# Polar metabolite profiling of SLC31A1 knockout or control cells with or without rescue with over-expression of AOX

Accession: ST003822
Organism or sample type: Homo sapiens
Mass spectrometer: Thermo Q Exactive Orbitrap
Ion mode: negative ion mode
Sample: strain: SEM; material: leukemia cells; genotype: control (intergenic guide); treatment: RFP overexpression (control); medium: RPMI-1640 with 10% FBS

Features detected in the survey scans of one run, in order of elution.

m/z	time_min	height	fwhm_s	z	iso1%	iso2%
103.040	9.82	7.6e4	7	-	-	-
640.030	9.84	2.0e5	12	-	-	-
355.053	9.84	1.4e5	13	-	-	-
164.057	9.84	1.5e6	24	-	-	-
130.999	9.84	8.8e5	18	-	-	-
429.059	9.84	4.3e5	16	1	19	-
515.056	9.84	2.2e5	9	1	24	-
126.020	9.84	1.9e5	70	-	-	-
361.041	9.84	1.9e5	18	-	-	-
343.030	9.84	1.8e5	16	1	11	-
158.925	9.84	1.6e5	7	-	-	-
599.020	9.84	1.6e5	13	1	40	14
466.003	9.84	1.4e5	19	-	-	-
930.090	9.84	1.2e5	7	-	-	-
653.055	9.84	1.2e5	6	-	-	-
365.037	9.84	1.1e5	16	-	-	-
601.073	9.84	1.0e5	16	-	-	-
157.087	9.84	9.3e4	13	-	-	-
222.041	9.84	9.3e4	6	-	-	-
397.100	9.84	8.0e4	15	-	-	-
371.047	9.84	7.7e4	7	-	-	-
425.004	9.86	5.2e5	14	-	-	-
617.033	9.86	2.1e5	12	1	28	-
412.051	9.86	7.5e4	6	-	-	-
245.972	9.87	1.5e6	13	1	8	6
73.029	9.87	7.1e5	22	-	-	-
443.014	9.87	6.4e5	14	1	21	-
853.059	9.87	6.0e5	12	-	-	-
78.959	9.87	5.5e5	15	-	-	-
290.968	9.87	3.7e5	13	-	-	-
447.991	9.87	3.1e5	15	1	31	-
208.047	9.87	2.9e5	22	-	-	-
84.017	9.87	1.7e5	12	-	-	-
172.025	9.87	1.5e5	21	-	-	-
331.031	9.87	1.5e5	10	-	-	-
609.090	9.87	1.5e5	6	-	-	-
658.036	9.87	1.3e5	13	-	-	-
86.001	9.87	1.3e5	9	-	-	-
154.994	9.87	1.1e5	12	-	-	-
513.091	9.87	1.0e5	12	-	-	-
415.052	9.87	9.8e4	4	-	-	-
439.014	9.87	7.9e4	12	-	-	-
284.268	9.87	7.6e4	4	-	-	-
421.100	9.87	7.5e4	10	-	-	-
346.057	9.89	1.3e6	13	1	13	5
302.534	9.89	7.1e5	13	-	-	-
481.039	9.89	1.7e5	12	2	43	-
423.040	9.89	3.0e5	20	-	-	-
147.078	9.89	2.4e5	9	-	-	-
86.033	9.89	2.2e5	16	-	-	-
140.983	9.89	2.2e5	24	-	-	-
129.058	9.89	2.0e5	10	-	-	-
533.066	9.89	1.9e5	9	-	-	-
461.025	9.89	1.8e5	14	-	-	-
129.030	9.89	1.3e5	29	-	-	-
154.981	9.89	1.1e5	7	-	-	-
281.028	9.89	1.0e5	19	-	-	-
87.030	9.89	1.0e5	6	-	-	-
241.218	9.89	9.8e4	4	-	-	-
112.004	9.89	9.5e4	6	-	-	-
233.155	9.89	9.2e4	4	-	-	-
323.029	9.91	9.2e5	13	1	12	-
134.047	9.92	5.7e5	19	-	-	-
177.041	9.92	2.8e5	19	-	-	-
191.090	9.92	2.1e5	9	-	-	-
185.010	9.92	1.4e5	9	-	-	-
381.544	9.92	1.4e5	9	-	-	-
541.084	9.92	1.2e5	12	-	-	-
520.991	9.92	1.2e5	15	-	-	-
153.020	9.92	9.9e4	6	-	-	-
213.002	9.92	9.6e4	6	-	-	-
397.044	9.92	9.4e4	20	-	-	-
315.036	9.92	9.2e4	15	-	-	-
351.058	9.92	8.5e4	4	-	-	-
539.001	9.92	8.1e4	9	-	-	-
380.052	9.94	1.6e5	22	-	-	-
112.012	9.94	1.0e6	28	1	13	-
129.059	9.94	1.9e5	10	-	-	-
361.019	9.94	1.8e5	7	-	-	-
149.046	9.94	1.8e5	9	-	-	-
393.048	9.94	1.6e5	10	-	-	-
161.036	9.94	1.4e5	42	-	-	-
345.083	9.94	1.2e5	12	-	-	-
363.058	9.94	1.1e5	6	-	-	-
86.025	9.94	9.7e4	6	-	-	-
258.039	9.94	8.8e4	7	-	-	-
229.012	9.94	8.3e4	6	-	-	-
229.959	9.94	8.0e4	7	-	-	-
143.035	9.94	7.5e4	6	-	-	-
442.054	9.94	7.2e4	4	-	-	-
249.026	9.97	1.8e5	14	-	-	-
146.983	9.97	1.7e5	6	-	-	-
559.098	9.97	1.5e5	13	-	-	-
96.009	9.97	1.4e5	80	-	-	-
454.093	9.97	1.3e5	30	-	-	-
285.026	9.97	1.3e5	24	-	-	-
102.020	9.97	1.1e5	10	-	-	-
343.079	9.97	9.4e4	29	-	-	-
601.127	9.97	9.3e4	4	-	-	-
465.069	9.97	8.6e4	12	-	-	-
480.090	9.97	7.2e4	16	-	-	-
231.051	9.99	1.5e6	9	1	8	-
424.043	9.99	1.1e6	10	-	-	-
426.041	9.99	3.8e5	16	-	-	-
440.999	9.99	2.7e5	15	-	-	-
174.013	9.99	2.0e5	27	-	-	-
613.144	9.99	1.8e5	7	-	-	-
125.995	9.99	1.0e5	13	-	-	-
143.072	9.99	9.6e4	9	-	-	-
478.090	9.99	9.6e4	15	-	-	-
451.092	9.99	9.1e4	10	-	-	-
223.025	9.99	8.6e4	21	-	-	-
153.946	9.99	8.0e4	24	-	-	-
481.065	9.99	7.8e4	4	-	-	-
253.050	9.99	7.3e4	7	-	-	-
406.032	10.01	8.0e5	15	-	-	-
157.087	10.02	9.8e4	9	-	-	-
479.086	10.04	2.0e5	22	-	-	-
201.004	10.04	9.4e5	21	-	-	-
417.053	10.04	8.0e5	13	1	17	-
399.042	10.04	7.5e5	15	-	-	-
119.035	10.04	6.1e5	14	-	-	-
342.077	10.04	4.7e5	26	-	-	-
634.048	10.04	4.5e5	13	-	-	-
438.983	10.04	1.8e5	11	-	-	-
755.081	10.04	1.7e5	12	-	-	-
199.171	10.04	1.6e5	38	-	-	-
582.110	10.04	1.4e5	9	-	-	-
147.078	10.04	1.2e5	15	-	-	-
456.993	10.04	1.1e5	11	-	-	-
531.051	10.04	9.5e4	11	-	-	-
109.030	10.04	9.0e4	12	-	-	-
154.048	10.04	8.2e4	18	-	-	-
452.993	10.04	8.1e4	14	-	-	-
164.989	10.04	7.4e4	12	-	-	-
306.986	10.07	1.7e6	3	1	15	-
385.063	10.07	8.9e5	3	-	-	-
112.988	10.07	6.7e5	33	-	-	-
364.991	10.07	5.3e5	3	1	12	-
259.985	10.07	3.7e5	3	-	-	-
338.073	10.07	3.5e5	3	-	-	-
320.063	10.07	2.7e5	4	-	-	-
421.025	10.07	2.0e5	16	-	-	-
602.988	10.07	1.7e5	4	-	-	-
377.035	10.07	1.7e5	7	-	-	-
294.083	10.07	1.7e5	3	-	-	-
276.987	10.07	1.4e5	4	-	-	-
135.057	10.07	1.4e5	6	-	-	-
189.021	10.07	1.4e5	27	-	-	-
291.084	10.07	1.3e5	12	-	-	-
152.036	10.07	1.1e5	33	-	-	-
185.082	10.07	1.1e5	27	-	-	-
322.079	10.07	1.0e5	7	-	-	-
274.000	10.07	1.0e5	4	-	-	-
84.009	10.07	9.9e4	6	-	-	-
350.977	10.07	9.0e4	7	-	-	-
260.993	10.07	8.3e4	4	-	-	-
351.058	10.07	8.1e4	4	-	-	-
424.026	10.09	8.7e5	11	-	-	-
76.012	10.09	3.8e5	18	-	-	-
77.013	10.09	1.8e5	12	-	-	-
598.104	10.09	1.7e5	12	-	-	-
283.067	10.09	1.4e5	20	-	-	-
233.011	10.09	1.3e5	12	-	-	-
656.027	10.09	1.3e5	15	1	26	-
387.058	10.09	1.1e5	33	-	-	-
166.055	10.09	1.0e5	24	-	-	-
129.092	10.09	9.8e4	20	-	-	-
74.991	10.09	9.3e4	9	-	-	-
168.013	10.09	9.3e4	9	-	-	-
417.068	10.09	7.8e4	13	-	-	-
437.020	10.11	6.6e5	14	1	20	-
118.999	10.12	2.9e5	23	-	-	-
149.046	10.12	1.3e5	26	-	-	-
202.008	10.12	1.1e5	12	-	-	-
157.051	10.12	9.1e4	29	-	-	-
459.006	10.14	9.7e4	18	-	-	-
422.027	10.14	1.6e6	11	-	-	-
455.086	10.14	2.7e5	9	1	20	-
251.041	10.14	2.4e5	23	-	-	-
163.032	10.14	2.0e5	14	-	-	-
207.025	10.14	1.8e5	8	-	-	-
549.094	10.14	1.4e5	14	-	-	-
400.046	10.14	1.2e5	14	-	-	-
593.101	10.14	1.2e5	21	1	48	-
459.001	10.14	1.1e5	9	-	-	-
189.041	10.14	1.1e5	18	-	-	-
112.004	10.14	1.1e5	24	-	-	-
310.989	10.14	1.0e5	11	-	-	-
325.079	10.14	8.6e4	11	-	-	-
144.030	10.14	8.2e4	9	-	-	-
204.999	10.14	7.5e4	14	-	-	-
426.098	10.14	7.3e4	38	-	-	-
228.997	10.17	4.6e5	17	1	10	-
302.052	10.17	3.7e5	26	-	-	-
154.003	10.17	1.7e5	11	-	-	-
146.025	10.17	1.2e5	41	-	-	-
287.041	10.17	1.1e5	15	-	-	-
571.078	10.17	9.0e4	14	-	-	-
129.039	10.17	8.8e4	18	-	-	-
127.004	10.19	1.7e6	6	-	-	-
262.057	10.19	1.5e5	9	-	-	-
142.015	10.19	1.4e5	42	-	-	-
232.046	10.19	1.3e5	11	-	-	-
140.035	10.19	8.8e4	8	-	-	-
221.031	10.19	8.5e4	9	-	-	-
245.039	10.19	7.1e4	6	-	-	-
120.999	10.22	9.8e4	33	-	-	-
108.992	10.22	7.1e4	14	-	-	-
411.079	10.24	1.1e5	18	-	-	-
337.042	10.24	8.2e5	14	1	11	-
205.036	10.24	1.5e5	18	-	-	-
101.061	10.24	9.5e4	11	-	-	-
198.061	10.24	8.9e4	18	-	-	-
171.067	10.24	7.1e4	11	-	-	-
103.004	10.27	1.0e6	14	-	-	-
431.084	10.27	3.9e5	23	1	24	-
369.032	10.27	3.8e5	11	-	-	-
385.027	10.27	2.6e5	10	-	-	-
387.042	10.27	1.9e5	11	-	-	-
107.024	10.27	1.6e5	17	-	-	-
284.042	10.27	8.0e4	11	-	-	-
407.009	10.29	2.1e5	12	-	-	-
399.058	10.29	1.3e5	24	-	-	-
367.070	10.29	8.5e4	14	-	-	-
175.017	10.29	8.4e4	6	-	-	-
229.012	10.29	8.2e4	8	-	-	-
156.996	10.29	8.1e4	14	-	-	-
159.066	10.29	7.4e4	17	-	-	-
127.004	10.32	1.5e6	8	-	-	-
463.073	10.32	1.5e5	15	1	17	-
407.084	10.34	7.4e5	38	1	20	-
527.070	10.34	1.1e5	18	1	16	-
362.006	10.34	6.6e5	8	-	-	-
394.032	10.34	5.8e5	16	-	-	-
322.046	10.34	4.6e5	11	-	-	-
376.021	10.34	4.6e5	9	-	-	-
261.949	10.34	3.5e5	11	1	11	-
459.079	10.34	2.4e5	15	-	-	-
197.996	10.34	2.2e5	27	-	-	-
321.028	10.34	2.0e5	5	-	-	-
333.029	10.34	1.9e5	11	-	-	-
86.025	10.34	1.1e5	36	-	-	-
105.023	10.34	1.1e5	14	-	-	-
355.016	10.34	1.0e5	16	-	-	-
288.997	10.34	1.0e5	12	-	-	-
271.046	10.34	9.9e4	17	-	-	-
410.988	10.34	9.1e4	11	-	-	-
174.041	10.34	8.1e4	9	-	-	-
365.017	10.34	8.0e4	6	-	-	-
291.017	10.34	7.7e4	8	-	-	-
367.053	10.37	5.9e5	20	1	15	-
293.052	10.37	5.7e5	21	1	13	-
361.023	10.37	2.8e5	14	1	18	-
187.025	10.37	2.1e5	18	-	-	-
233.030	10.37	1.4e5	36	-	-	-
135.057	10.37	1.4e5	21	-	-	-
175.033	10.37	1.4e5	6	-	-	-
441.069	10.37	1.3e5	20	-	-	-
329.052	10.37	1.2e5	12	-	-	-
382.551	10.37	1.1e5	8	-	-	-
294.084	10.37	9.4e4	8	-	-	-
292.068	10.37	9.1e4	5	-	-	-
349.041	10.37	8.9e4	11	-	-	-
360.027	10.37	8.4e4	8	-	-	-
123.057	10.37	8.1e4	8	-	-	-
365.054	10.37	7.7e4	13	-	-	-
124.994	10.37	7.5e4	17	-	-	-
217.016	10.37	7.2e4	11	-	-	-
319.012	10.39	4.3e5	11	1	12	-
333.060	10.39	3.8e5	11	1	11	-
462.061	10.39	1.6e5	13	-	-	-
231.015	10.39	1.0e5	9	-	-	-
78.959	10.40	7.2e5	14	-	-	-
257.982	10.40	7.2e5	3	-	-	-
166.015	10.40	2.0e5	73	-	-	-
138.986	10.40	1.6e5	6	-	-	-
259.985	10.40	1.1e5	3	-	-	-
393.047	10.40	8.3e4	6	-	-	-
276.988	10.40	7.9e4	5	-	-	-
124.041	10.40	7.7e4	20	-	-	-
168.013	10.40	7.4e4	14	-	-	-
127.004	10.42	1.5e6	9	-	-	-
461.058	10.42	6.5e5	13	-	-	-
259.046	10.42	2.2e5	22	-	-	-
259.023	10.42	1.6e5	11	-	-	-
118.030	10.42	1.4e5	42	-	-	-
176.936	10.42	1.3e5	9	-	-	-
273.073	10.42	9.0e4	9	-	-	-
87.045	10.42	8.5e4	11	-	-	-
129.039	10.42	8.2e4	11	-	-	-
224.980	10.42	7.6e4	8	-	-	-
303.036	10.45	8.0e5	17	1	15	10
365.073	10.45	2.0e5	16	-	-	-
421.063	10.45	1.5e5	12	-	-	-
389.074	10.45	1.5e5	25	-	-	-
194.947	10.45	1.4e5	11	-	-	-
199.025	10.45	1.2e5	17	-	-	-
318.016	10.45	1.1e5	12	-	-	-
356.063	10.45	1.0e5	12	-	-	-
143.035	10.45	9.0e4	26	-	-	-
307.008	10.45	8.6e4	12	-	-	-
276.045	10.45	8.1e4	17	-	-	-
523.073	10.45	7.6e4	15	-	-	-
131.024	10.45	7.3e4	9	-	-	-
349.023	10.47	1.2e6	14	-	-	-
295.068	10.47	5.3e5	27	1	14	-
507.044	10.47	1.7e5	7	-	-	-
348.026	10.47	3.0e5	14	-	-	-
169.014	10.47	2.0e5	30	-	-	-
539.070	10.47	1.9e5	9	-	-	-
222.062	10.47	1.8e5	11	-	-	-
195.030	10.47	1.5e5	9	-	-	-
465.090	10.47	1.4e5	14	-	-	-
213.041	10.47	1.4e5	15	-	-	-
437.075	10.47	1.3e5	7	-	-	-
159.030	10.47	1.3e5	12	-	-	-
481.065	10.47	1.2e5	21	1	18	-
521.059	10.47	1.1e5	14	-	-	-
189.021	10.47	7.6e4	6	-	-	-
509.060	10.47	7.4e4	17	-	-	-
323.063	10.50	1.1e6	29	1	12	4
161.046	10.50	9.1e5	12	-	-	-
275.041	10.50	7.3e5	17	-	-	-
537.054	10.50	4.6e5	6	1	18	-
425.094	10.50	4.2e5	36	-	-	-
391.089	10.50	3.9e5	17	-	-	-
168.991	10.50	3.1e5	11	-	-	-
263.041	10.50	3.0e5	55	-	-	-
279.036	10.50	2.7e5	17	-	-	-
579.103	10.50	2.2e5	12	1	22	-
257.031	10.50	2.1e5	12	-	-	-
381.069	10.50	2.1e5	19	-	-	-
365.037	10.50	1.9e5	14	-	-	-
215.033	10.50	1.8e5	11	-	-	-
521.115	10.50	1.8e5	15	1	33	-
239.078	10.50	1.6e5	9	-	-	-
153.990	10.50	1.5e5	6	-	-	-
350.026	10.50	1.4e5	8	-	-	-
171.067	10.50	1.1e5	18	-	-	-
185.987	10.50	1.0e5	26	-	-	-
241.036	10.50	9.6e4	18	-	-	-
536.058	10.50	9.2e4	8	-	-	-
453.035	10.50	8.9e4	8	-	-	-
424.083	10.50	8.9e4	11	-	-	-
395.064	10.50	8.9e4	8	-	-	-
449.074	10.50	8.6e4	32	-	-	-
537.110	10.50	7.8e4	20	-	-	-
154.048	10.50	7.7e4	11	-	-	-
458.040	10.50	7.4e4	32	-	-	-
392.016	10.52	1.2e6	7	-	-	-
379.069	10.52	3.3e5	14	-	-	-
326.974	10.52	1.5e5	12	-	-	-
135.022	10.52	4.0e5	12	-	-	-
249.062	10.52	2.2e5	17	-	-	-
357.047	10.52	9.5e4	17	-	-	-
599.111	10.52	8.3e4	18	-	-	-
501.073	10.52	7.3e4	21	-	-	-
426.983	10.52	7.2e4	30	-	-	-
578.107	10.52	7.1e4	14	-	-	-
200.986	10.55	1.7e5	29	-	-	-
386.016	10.55	1.1e5	15	-	-	-
304.992	10.55	9.3e4	5	-	-	-
229.959	10.55	9.1e4	14	-	-	-
197.912	10.55	9.0e4	56	-	-	-
371.064	10.55	8.3e4	5	-	-	-
439.024	10.55	7.9e4	15	-	-	-
101.061	10.55	7.5e4	11	-	-	-
423.071	10.57	2.2e5	38	-	-	-
328.938	10.57	7.9e4	15	-	-	-
135.073	10.57	4.4e5	8	-	-	-
157.087	10.57	1.2e5	9	-	-	-
207.025	10.60	3.9e5	8	-	-	-
283.265	10.60	2.3e5	51	-	-	-
317.052	10.60	2.0e5	20	-	-	-
206.935	10.60	1.6e5	9	-	-	-
185.112	10.60	1.2e5	29	-	-	-
469.048	10.60	9.4e4	8	-	-	-
381.038	10.60	8.9e4	6	-	-	-
439.074	10.60	8.3e4	11	-	-	-
272.041	10.60	7.5e4	11	-	-	-
230.987	10.60	7.1e4	8	-	-	-
247.046	10.62	6.4e5	15	1	15	-
467.085	10.62	2.6e5	24	-	-	-
536.959	10.62	9.3e4	15	-	-	-
88.988	10.62	1.1e6	21	-	-	-
456.993	10.62	9.9e5	18	-	-	-
261.025	10.62	7.7e5	12	1	9	-
438.982	10.62	3.1e5	12	-	-	-
195.051	10.62	2.6e5	17	-	-	-
534.968	10.62	2.2e5	9	-	-	-
136.994	10.62	2.0e5	42	-	-	-
493.064	10.62	1.7e5	27	-	-	-
417.043	10.62	1.5e5	3	-	-	-
422.791	10.62	1.1e5	16	-	-	-
394.080	10.62	1.0e5	6	-	-	-
449.075	10.62	9.8e4	6	-	-	-
261.966	10.62	9.4e4	5	-	-	-
228.984	10.62	8.6e4	6	-	-	-
556.087	10.62	7.8e4	5	-	-	-
